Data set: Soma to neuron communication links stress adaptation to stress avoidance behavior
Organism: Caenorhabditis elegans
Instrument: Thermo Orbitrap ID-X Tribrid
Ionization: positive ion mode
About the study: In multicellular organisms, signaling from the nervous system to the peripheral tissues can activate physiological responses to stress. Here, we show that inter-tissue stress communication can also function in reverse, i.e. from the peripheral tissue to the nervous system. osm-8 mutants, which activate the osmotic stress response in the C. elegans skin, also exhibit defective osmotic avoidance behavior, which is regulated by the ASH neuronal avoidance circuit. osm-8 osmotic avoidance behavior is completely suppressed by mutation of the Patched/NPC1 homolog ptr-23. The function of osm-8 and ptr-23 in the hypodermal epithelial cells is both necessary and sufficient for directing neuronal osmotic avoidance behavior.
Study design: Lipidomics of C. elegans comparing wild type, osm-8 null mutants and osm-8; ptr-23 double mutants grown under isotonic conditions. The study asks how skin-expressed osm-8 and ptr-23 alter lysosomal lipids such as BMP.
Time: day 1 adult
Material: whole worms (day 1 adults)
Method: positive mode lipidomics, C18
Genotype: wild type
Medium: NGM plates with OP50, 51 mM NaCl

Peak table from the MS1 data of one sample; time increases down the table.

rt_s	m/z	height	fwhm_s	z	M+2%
431	750.5070	3.7e5	11	1	-
431	620.4916	3.1e5	11	1	-
431	466.4252	2.5e5	6	-	-
433	427.3779	5.3e5	8	1	-
434	816.5541	8.7e5	9	1	19
434	929.6749	2.6e5	14	1	-
434	828.4567	2.0e5	14	-	-
436	800.5798	1.6e6	9	1	-
436	887.6091	1.4e6	17	-	-
436	828.6341	3.1e5	14	1	-
436	945.6690	2.6e5	14	-	-
436	684.4593	1.9e5	12	-	-
437	851.0346	1.9e5	9	-	-
439	828.6045	1.9e6	12	1	9
439	828.5134	1.6e6	12	1	16
439	839.5422	4.1e5	11	2	-
439	1253.3187	3.3e5	9	2	-
440	788.5221	2.3e6	9	1	-
440	414.4303	1.5e6	8	1	-
440	361.3828	1.1e6	8	1	-
440	828.4861	6.2e5	12	1	-
440	484.4358	5.7e5	8	-	-
440	888.6119	4.9e5	17	1	-
440	584.4518	3.7e5	8	1	-
440	915.6596	3.5e5	14	1	-
440	866.5104	3.5e5	15	1	-
440	440.4461	3.1e5	8	-	-
442	419.3858	1.3e6	6	1	-
442	442.4617	8.0e5	8	1	-
442	874.5440	3.4e5	6	-	-
442	371.3055	3.2e5	12	1	-
443	763.5064	2.6e5	14	-	-
443	348.2015	2.2e5	53	-	-
443	813.5234	2.0e5	9	-	-
443	820.5117	2.0e5	8	-	-
445	399.3831	2.4e6	6	1	-
445	883.5325	4.3e5	6	1	-
445	436.3419	3.6e5	15	1	-
445	1480.0371	2.9e5	8	1	-
445	798.5763	2.9e5	12	-	-
445	752.4861	2.6e5	8	-	-
445	888.5172	2.4e5	8	1	-
445	623.5032	2.4e5	6	-	-
445	413.2661	2.1e5	12	-	-
445	316.2117	2.0e5	82	-	-
445	856.6054	1.9e5	9	-	-
446	810.5761	1.5e6	9	1	25
446	702.5067	1.0e6	9	1	8
446	690.5067	7.1e5	11	1	-
446	1492.0369	6.2e5	8	1	46
446	760.5481	4.8e5	9	1	-
446	397.3212	2.3e5	8	-	-
446	408.2590	2.1e5	14	-	-
448	526.4310	2.0e5	38	-	-
450	346.2223	3.7e5	18	-	-
450	366.3729	3.4e5	12	1	-
450	364.2329	2.8e5	15	-	-
450	302.1960	2.5e5	18	-	-
450	267.1589	2.0e5	81	-	-
450	334.2224	1.9e5	17	-	-
451	800.5198	2.1e6	14	1	-
451	836.5913	1.2e6	9	1	23
451	746.5329	2.1e5	11	1	-
451	777.5262	2.0e5	15	-	-
451	316.1753	1.9e5	35	-	-
453	722.4754	6.3e5	8	1	15
453	862.6064	4.8e5	8	1	-
453	778.4906	3.9e5	14	-	-
453	778.4999	3.1e5	14	-	-
453	840.5745	2.2e5	11	1	-
454	814.5376	1.4e6	11	1	-
456	838.5351	3.1e5	17	-	-
459	852.5737	7.7e5	9	1	12
459	839.5407	3.7e5	11	2	-
459	778.5745	3.4e5	17	-	-
459	1253.3177	3.0e5	8	2	-
460	828.6191	5.7e5	8	-	-
460	828.4861	4.1e5	11	1	-
460	828.4721	2.9e5	9	-	-
460	915.6593	2.6e5	12	1	-
460	678.5067	2.6e5	9	1	-
460	866.5105	1.9e5	14	1	-
462	886.6063	1.9e6	15	1	-
463	758.5330	3.8e5	11	1	-
465	738.5065	8.0e5	8	1	-
465	760.5480	3.7e5	8	1	-
465	776.5429	2.5e5	8	-	-
466	670.4675	1.1e6	8	1	-
466	698.4989	5.8e5	8	1	-
466	788.5791	4.7e5	9	1	18
466	436.3420	3.8e5	11	-	-
466	711.4945	2.9e5	6	-	-
466	1456.9877	2.9e5	8	1	43
466	782.5326	2.5e5	6	1	-
466	320.2066	1.9e5	18	-	-
468	854.5684	2.6e6	9	1	16
468	690.5063	7.9e5	12	1	12
468	318.1910	5.3e5	41	-	-
468	736.4914	5.1e5	9	1	-
468	804.5919	5.0e5	8	-	-
